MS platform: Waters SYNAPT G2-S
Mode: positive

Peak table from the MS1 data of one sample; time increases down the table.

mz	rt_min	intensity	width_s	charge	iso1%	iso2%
445.562	6.54	1.4e4	19	-	-	-
85.064	6.54	1.1e4	10	1	5	-
447.128	6.54	6.5e3	15	1	20	4
437.578	6.54	4.7e3	15	2	32	-
890.120	6.54	4.1e3	20	1	25	-
465.138	6.54	2.9e3	18	1	17	-
882.134	6.54	1.8e3	20	2	87	-
395.546	6.54	1.1e3	9	2	47	-
771.107	6.54	1.0e3	11	-	-	-
428.589	6.54	8.5e2	10	-	-	-
755.064	6.54	5.8e2	6	-	-	-
874.152	6.56	3.1e4	14	1	28	11
456.552	6.56	1.6e3	19	2	32	-
481.106	6.56	1.2e3	19	1	18	-
403.535	6.56	1.1e3	10	2	36	-
438.573	6.56	8.9e2	15	-	-	-
893.116	6.56	7.8e2	18	-	-	-
161.053	6.56	5.7e2	10	-	-	-
890.616	6.58	6.3e2	15	2	164	-
275.046	6.59	1.1e3	14	-	-	-
893.123	6.59	8.8e2	14	-	-	-
834.160	6.60	5.0e3	9	1	41	12
750.103	6.60	1.6e3	10	1	31	-
418.086	6.60	6.2e2	12	-	-	-
856.145	6.65	9.3e2	7	1	31	-
912.098	6.68	1.0e3	14	1	48	-
449.109	6.68	9.7e2	10	-	-	-
894.126	6.68	6.2e2	19	-	-	-
896.132	6.71	1.8e3	16	1	31	10
464.535	6.71	6.3e2	25	-	-	-
892.116	6.71	6.2e2	11	-	-	-
901.104	6.74	5.7e2	6	1	41	-
448.572	6.75	1.1e3	6	-	-	-
426.150	6.75	5.9e2	1	-	-	-
876.165	6.75	5.7e2	4	-	-	-
893.129	6.76	1.1e3	3	2	73	-
850.157	6.80	1.7e3	5	1	29	-
438.076	6.81	8.2e2	5	-	-	-
766.097	6.81	7.8e2	5	-	-	-
875.164	6.81	7.1e2	2	-	-	-
834.163	6.85	1.2e3	3	-	-	-
457.054	6.85	6.1e2	3	-	-	-
140.001	6.85	6.1e2	7	-	-	-
280.094	6.88	8.0e2	13	-	-	-
136.061	6.92	1.1e3	9	-	-	-
507.998	6.95	1.3e3	8	-	-	-
476.303	6.95	7.0e2	5	-	-	-
256.963	6.95	5.8e2	6	-	-	-
385.561	6.97	8.2e2	2	-	-	-
456.552	6.98	7.8e2	1	2	36	-
124.023	6.98	6.5e2	4	-	-	-
854.180	7.00	9.1e2	2	-	-	-
520.329	7.09	8.3e2	2	1	30	-
124.023	7.13	6.4e2	7	-	-	-
194.116	7.16	5.8e2	15	1	20	-
773.208	7.19	6.6e2	2	-	-	-
386.607	7.19	6.7e2	4	2	36	-
256.962	7.19	6.3e2	5	-	-	-
772.206	7.20	1.9e3	5	-	-	-
344.578	7.20	7.3e2	3	-	-	-
348.068	7.20	6.6e2	4	-	-	-
136.061	7.20	6.0e2	9	-	-	-
688.149	7.21	9.4e2	5	-	-	-
202.107	7.21	5.9e2	7	-	-	-
153.077	7.22	1.0e3	6	-	-	-
180.125	7.22	5.5e3	6	-	-	-
135.067	7.22	4.1e3	5	1	9	-
564.353	7.22	7.4e2	7	-	-	-
243.114	7.23	5.7e2	1	-	-	-
772.209	7.28	7.7e2	4	-	-	-
426.587	7.30	9.0e2	3	-	-	-
608.378	7.31	7.0e2	5	-	-	-
608.378	7.36	6.6e2	3	-	-	-
280.095	7.37	7.7e2	4	-	-	-
194.116	7.37	5.7e2	5	-	-	-
428.033	7.46	7.9e2	3	-	-	-
280.094	7.46	7.7e2	4	-	-	-
426.589	7.46	5.7e2	3	-	-	-
280.103	7.51	9.1e2	3	-	-	-
135.071	7.54	1.5e3	6	-	-	-
182.195	7.56	6.1e2	3	-	-	-
180.130	7.56	1.9e3	6	1	9	-
1001.170	7.57	7.6e2	2	-	-	-
465.155	7.59	8.0e2	2	1	21	-
359.111	7.59	6.2e2	2	-	-	-
1000.845	7.59	6.1e2	2	-	-	-
443.170	7.60	2.7e3	4	1	30	-
345.191	7.60	1.1e3	4	-	-	-
465.151	7.60	6.2e2	1	1	27	-
140.005	7.66	7.5e2	5	-	-	-
428.044	7.68	6.2e2	2	-	-	-
768.137	7.70	7.5e2	9	-	-	-
266.178	7.75	1.4e3	5	1	27	-
226.185	7.76	8.2e2	3	-	-	-
124.027	7.79	9.3e2	11	-	-	-
182.195	7.85	8.2e3	10	1	16	-
425.159	7.86	7.6e2	4	-	-	-
252.201	7.87	5.8e2	8	-	-	-
210.190	7.88	1.2e3	5	-	-	-
341.101	7.89	6.4e2	5	-	-	-
308.237	7.93	5.8e2	7	-	-	-
184.174	8.04	1.3e3	5	-	-	-
309.221	8.05	9.6e2	7	-	-	-
627.546	8.12	6.1e2	3	-	-	-
183.198	8.13	5.8e2	11	-	-	-
894.249	8.18	9.1e2	4	-	-	-
625.332	8.24	1.3e3	4	1	38	-
768.131	8.24	7.0e2	2	-	-	-
384.573	8.29	5.7e2	10	-	-	-
367.217	8.29	1.1e3	4	-	-	-
124.027	8.30	6.9e2	12	-	-	-
383.169	8.50	6.7e2	4	-	-	-
385.185	8.56	2.0e3	6	-	-	-
345.191	8.57	7.4e2	4	-	-	-
236.173	8.59	8.8e2	16	-	-	-
140.006	8.66	5.7e2	3	-	-	-
428.045	8.67	6.7e2	9	-	-	-
385.245	8.77	6.0e2	2	-	-	-
385.246	8.83	7.1e2	4	-	-	-
399.225	8.87	8.0e2	41	-	-	-
922.276	8.88	2.3e3	5	-	-	-
461.641	8.88	1.9e3	6	2	39	-
923.279	8.90	1.0e3	6	-	-	-
384.573	8.91	1.4e3	7	-	-	-
385.184	8.92	9.4e2	7	-	-	-
140.005	8.95	5.7e2	13	-	-	-
212.205	9.00	1.6e3	6	-	-	-
337.253	9.01	1.6e3	6	-	-	-
399.225	9.08	8.3e2	18	-	-	-
916.075	9.08	6.0e2	2	-	-	-
395.248	9.11	9.4e2	7	-	-	-
922.280	9.19	8.6e2	11	-	-	-
461.641	9.22	7.5e2	7	-	-	-
140.005	9.23	6.1e2	1	-	-	-
625.368	9.23	5.9e2	7	-	-	-
384.573	9.30	1.1e3	1	-	-	-
922.270	9.30	9.2e2	1	-	-	-
280.102	9.32	8.7e2	4	-	-	-
609.337	9.38	8.0e2	11	-	-	-
383.230	9.38	6.0e2	12	-	-	-
337.252	9.42	6.7e2	9	-	-	-
385.246	9.47	1.1e3	5	-	-	-
950.307	9.56	2.6e3	7	-	-	-
475.658	9.56	2.3e3	9	1	24	-
384.573	9.57	1.4e3	8	-	-	-
768.137	9.58	1.4e3	10	-	-	-
951.308	9.58	1.1e3	5	1	42	-
476.160	9.59	9.7e2	7	-	-	-
428.045	9.61	1.0e3	13	-	-	-
280.103	9.64	7.8e2	15	-	-	-
1046.228	9.64	7.6e2	2	-	-	-
367.264	9.71	2.0e3	5	-	-	-
346.285	9.71	6.1e2	4	-	-	-
226.221	9.73	1.2e3	4	-	-	-
345.282	9.73	2.0e3	8	-	-	-
950.307	9.75	1.4e3	9	-	-	-
383.231	9.76	7.2e2	4	-	-	-
629.564	9.77	5.7e2	6	-	-	-
513.249	9.83	1.4e3	5	-	-	-
365.285	9.84	2.4e4	6	-	-	-
381.259	9.84	9.1e3	8	-	-	-
707.580	9.84	3.1e3	3	-	-	-
345.310	9.84	5.7e2	2	-	-	-
768.137	9.85	1.1e3	11	-	-	-
383.259	9.85	9.3e2	5	-	-	-
240.237	9.86	3.3e4	9	1	16	-
343.303	9.86	1.4e4	5	1	19	-
366.288	9.86	5.0e3	7	1	17	-
382.262	9.86	2.5e3	6	-	-	-
708.582	9.86	1.1e3	3	-	-	-
307.279	9.87	7.1e2	2	-	-	-
301.291	9.93	8.0e3	6	-	-	-
302.295	9.94	1.6e3	4	-	-	-
367.264	9.94	6.1e2	9	-	-	-
950.298	9.94	5.7e2	6	1	77	-
385.246	9.97	6.7e2	10	-	-	-
140.005	10.04	6.2e2	9	-	-	-
950.310	10.09	7.0e2	2	-	-	-
517.704	10.12	6.5e2	4	-	-	-
345.282	10.13	7.9e2	11	-	-	-
887.589	10.19	8.3e2	1	-	-	-
603.547	10.20	9.9e2	10	-	-	-
629.558	10.20	1.4e3	16	-	-	-
383.260	10.21	6.8e2	3	-	-	-
384.574	10.23	9.2e2	5	-	-	-
513.248	10.24	6.5e2	5	-	-	-
768.137	10.24	1.4e3	12	-	-	-
978.338	10.24	1.4e3	1	1	49	-
490.175	10.24	7.7e2	8	-	-	-
683.508	10.25	6.5e2	4	-	-	-
978.341	10.28	1.3e3	8	-	-	-
489.673	10.30	1.5e3	6	1	24	-
383.257	10.30	6.3e2	8	-	-	-
279.237	10.31	5.8e2	3	-	-	-
285.296	10.34	8.3e2	6	-	-	-
910.567	10.36	5.7e2	11	1	67	-
812.557	10.36	5.9e2	1	-	-	-
230.253	10.41	1.3e3	6	-	-	-
302.294	10.41	9.5e2	4	-	-	-
517.705	10.41	7.6e2	3	2	59	-
629.549	10.42	9.3e2	4	-	-	-
502.681	10.44	2.4e3	5	2	57	-
1005.356	10.44	1.1e3	5	-	-	-
1004.355	10.45	2.1e3	9	-	-	-
329.258	10.45	6.0e2	3	-	-	-
667.546	10.46	6.7e2	4	-	-	-
382.264	10.47	8.0e2	3	-	-	-
909.565	10.53	1.2e3	3	1	62	13
280.103	10.53	9.8e2	7	-	-	-
685.526	10.53	7.3e2	2	-	-	-
503.683	10.54	6.6e2	1	-	-	-
630.557	10.55	6.2e2	1	-	-	-
577.535	10.55	9.0e2	2	-	-	-
684.519	10.58	6.8e2	5	1	65	-
489.673	10.58	1.0e3	5	-	-	-
769.142	10.58	7.0e2	2	-	-	-
979.344	10.59	5.9e2	3	-	-	-
668.542	10.59	5.8e2	2	-	-	-
630.573	10.59	7.4e2	2	-	-	-
978.348	10.62	8.7e2	1	-	-	-
527.689	10.62	7.1e2	5	-	-	-
384.573	10.62	1.5e3	14	-	-	-
1054.371	10.62	7.7e2	5	-	-	-
279.237	10.63	6.5e2	3	-	-	-
373.313	10.63	5.9e2	2	-	-	-
541.282	10.63	1.3e3	4	1	27	-
1054.382	10.64	6.5e2	2	1	79	45
578.538	10.64	6.5e2	2	-	-	-
311.132	10.64	9.4e2	4	-	-	-
383.276	10.64	8.9e2	3	-	-	-
1030.362	10.65	1.1e3	2	-	-	-
769.140	10.65	6.5e2	17	-	-	-
813.563	10.66	6.0e2	12	-	-	-
384.572	10.66	1.5e3	11	-	-	-
578.532	10.68	7.1e2	7	-	-	-
516.189	10.69	1.2e3	6	2	52	-
1030.372	10.69	3.0e3	9	1	41	21
630.572	10.70	5.7e2	1	-	-	-
515.689	10.70	2.6e3	10	2	53	-
268.269	10.76	7.8e3	19	1	23	-
393.317	10.76	7.1e3	11	-	-	-
371.334	10.76	4.7e3	14	1	22	-
410.294	10.76	7.8e2	8	-	-	-
409.291	10.78	3.5e3	15	-	-	-
394.319	10.78	1.5e3	9	-	-	-
228.273	10.80	7.4e2	7	-	-	-
1005.358	10.80	6.4e2	4	-	-	-
489.673	10.80	6.1e2	6	-	-	-
910.567	10.82	1.1e3	7	-	-	-
668.544	10.84	7.7e2	24	-	-	-
329.323	10.86	3.8e3	6	1	25	-
288.259	10.86	9.7e2	3	-	-	-
1004.358	10.86	9.4e2	9	-	-	-
523.270	10.86	6.5e2	5	-	-	-
310.241	10.87	6.6e2	2	-	-	-
489.675	10.89	7.0e2	3	-	-	-
517.706	10.91	9.4e2	5	-	-	-
813.566	10.91	9.0e2	3	-	-	-
502.684	10.95	7.6e2	4	-	-	-
683.514	10.96	1.9e3	11	1	30	23
887.591	10.99	6.8e2	3	1	68	-
337.112	11.00	6.3e2	5	-	-	-
931.545	11.01	6.9e2	5	-	-	-
910.575	11.01	1.3e3	1	-	-	-
381.259	11.03	7.1e2	8	-	-	-
244.233	11.04	9.9e2	5	-	-	-
503.181	11.04	6.5e2	7	-	-	-
925.529	11.04	6.0e2	7	-	-	-
504.191	11.06	1.5e3	11	-	-	-
384.572	11.08	1.6e3	16	2	45	-
229.091	11.09	5.9e3	10	1	16	-
151.042	11.09	8.7e2	5	-	-	-
502.685	11.09	7.5e2	3	-	-	-
925.542	11.09	7.1e2	6	-	-	-
428.045	11.09	1.2e3	14	-	-	-
684.517	11.09	9.7e2	3	-	-	-
329.257	11.09	9.6e2	6	-	-	-
768.137	11.10	2.1e3	22	1	25	-
1006.371	11.11	2.3e3	16	1	42	17
503.689	11.13	2.6e3	13	-	-	-
269.273	11.13	1.2e3	19	-	-	-
175.137	11.14	7.1e2	2	-	-	-
1030.373	11.15	1.2e3	6	1	57	-
354.292	11.15	1.0e3	5	-	-	-
1004.358	11.15	5.7e2	2	1	71	-
355.159	11.17	6.5e2	9	-	-	-
887.580	11.22	1.3e3	4	-	-	-
925.531	11.26	9.5e2	13	-	-	-
813.568	11.27	1.1e3	3	-	-	-
301.292	11.27	7.3e2	5	-	-	-
910.579	11.30	1.1e3	6	-	-	-
279.237	11.30	7.1e2	10	-	-	-
653.562	11.30	8.3e2	6	-	-	-
343.302	11.30	7.1e2	2	-	-	-
931.545	11.31	9.6e2	4	1	49	-
651.547	11.31	8.7e2	15	-	-	-
652.552	11.31	6.2e2	8	-	-	-
836.559	11.31	7.9e2	10	-	-	-
517.706	11.33	6.2e2	6	-	-	-
887.570	11.34	7.4e2	3	-	-	-
685.519	11.34	6.6e2	3	-	-	-
504.691	11.35	6.1e2	3	-	-	-
365.286	11.35	1.2e3	7	1	22	-
1030.372	11.35	1.1e3	10	1	56	-
668.541	11.36	7.5e2	5	-	-	-
885.564	11.36	6.7e2	2	-	-	-
888.582	11.36	6.7e2	4	-	-	-
684.517	11.37	8.3e2	5	-	-	-
667.541	11.37	1.7e3	8	-	-	-
337.111	11.38	6.1e2	13	-	-	-
394.321	11.38	7.6e2	9	-	-	-
911.569	11.41	1.1e3	5	-	-	-
668.545	11.42	6.9e2	5	-	-	-
835.546	11.42	6.5e2	4	-	-	-
415.161	11.43	7.1e2	6	-	-	-
471.328	11.46	7.8e2	8	1	40	-
1020.380	11.47	9.1e2	4	-	-	-
834.539	11.48	6.8e2	7	-	-	-
297.247	11.48	5.7e2	10	-	-	-
912.579	11.48	6.5e2	6	-	-	-
503.695	11.51	8.2e2	2	-	-	-
569.315	11.55	7.9e2	7	-	-	-
1022.391	11.55	8.7e2	20	-	-	-
768.136	11.56	1.6e3	18	-	-	-
925.535	11.56	1.3e3	11	-	-	-
1020.387	11.57	4.4e3	21	1	48	8
244.233	11.57	7.3e2	7	-	-	-
428.045	11.57	1.3e3	8	-	-	-
834.544	11.58	5.9e2	6	-	-	-
771.531	11.58	7.1e2	5	-	-	-
319.289	11.59	1.1e3	1	-	-	-
631.563	11.59	6.3e2	3	-	-	-
443.213	11.60	1.3e3	7	-	-	-
411.310	11.60	6.0e2	9	-	-	-
510.697	11.60	5.3e3	17	1	19	-
304.306	11.60	9.9e2	11	-	-	-
605.553	11.60	9.4e2	12	-	-	-
503.690	11.61	9.7e2	2	-	-	-
480.288	11.61	7.6e2	3	-	-	-
459.188	11.61	2.6e3	7	-	-	-
151.100	11.61	8.1e2	6	-	-	-
421.231	11.61	8.0e2	10	1	28	-
230.094	11.61	7.1e2	12	-	-	-
515.355	11.61	6.8e2	6	1	28	-
403.330	11.61	6.4e2	7	-	-	-
319.292	11.62	9.2e2	7	-	-	-
384.573	11.64	1.8e3	11	-	-	-
341.274	11.64	1.5e3	7	-	-	-
428.046	11.64	1.4e3	3	-	-	-
1042.373	11.64	6.8e2	17	1	58	-
551.519	11.64	6.4e2	5	1	51	-
479.286	11.65	2.0e3	8	-	-	-
511.702	11.65	6.3e2	9	-	-	-
371.170	11.65	6.2e2	6	-	-	-
354.289	11.66	7.0e2	5	-	-	-
888.584	11.69	1.6e3	7	-	-	-
887.594	11.69	1.0e3	4	-	-	-
111.094	11.69	6.0e2	6	-	-	-
511.199	11.72	2.5e3	19	-	-	-
385.300	11.72	2.9e3	15	-	-	-
503.214	11.72	1.8e3	5	1	19	-
1030.374	11.72	6.6e2	3	-	-	-
515.359	11.72	6.5e2	5	-	-	-
363.318	11.75	2.9e3	12	1	23	-
487.241	11.75	1.3e3	5	-	-	-
911.573	11.76	2.0e3	12	-	-	-
296.301	11.76	1.3e3	9	-	-	-
399.365	11.76	1.0e3	6	-	-	-
421.349	11.76	9.9e2	4	-	-	-
523.313	11.76	3.1e3	11	1	32	-
386.304	11.76	8.4e2	7	-	-	-
579.538	11.76	7.9e2	12	-	-	-
667.542	11.78	8.3e2	13	-	-	-
814.561	11.78	8.0e2	10	-	-	-
354.293	11.78	6.4e2	5	-	-	-
768.139	11.79	1.1e3	8	-	-	-
595.329	11.79	9.1e2	10	-	-	-
539.286	11.79	6.3e2	7	-	-	-
654.566	11.79	9.6e2	11	-	-	-
407.345	11.79	2.2e3	10	-	-	-
424.372	11.79	1.3e3	10	-	-	-
912.580	11.79	6.8e2	4	-	-	-
429.327	11.81	2.5e3	15	-	-	-
652.554	11.81	8.5e2	7	-	-	-
524.318	11.81	8.5e2	7	-	-	-
568.343	11.81	7.8e2	7	-	-	-
925.524	11.82	8.6e2	3	-	-	-
927.539	11.84	6.0e2	6	-	-	-
445.300	11.84	8.2e2	5	-	-	-
583.316	11.84	7.2e2	5	-	-	-
835.539	11.84	7.1e2	2	-	-	-
547.241	11.84	6.7e2	5	-	-	-
408.349	11.84	5.9e2	6	-	-	-
567.339	11.85	2.1e3	11	-	-	-
932.548	11.85	7.9e2	2	-	-	-
611.365	11.85	6.1e2	2	-	-	-
487.241	11.85	7.6e2	6	-	-	-
583.334	11.85	5.7e2	1	-	-	-
430.330	11.85	8.9e2	4	-	-	-
683.506	11.85	6.1e2	3	-	-	-
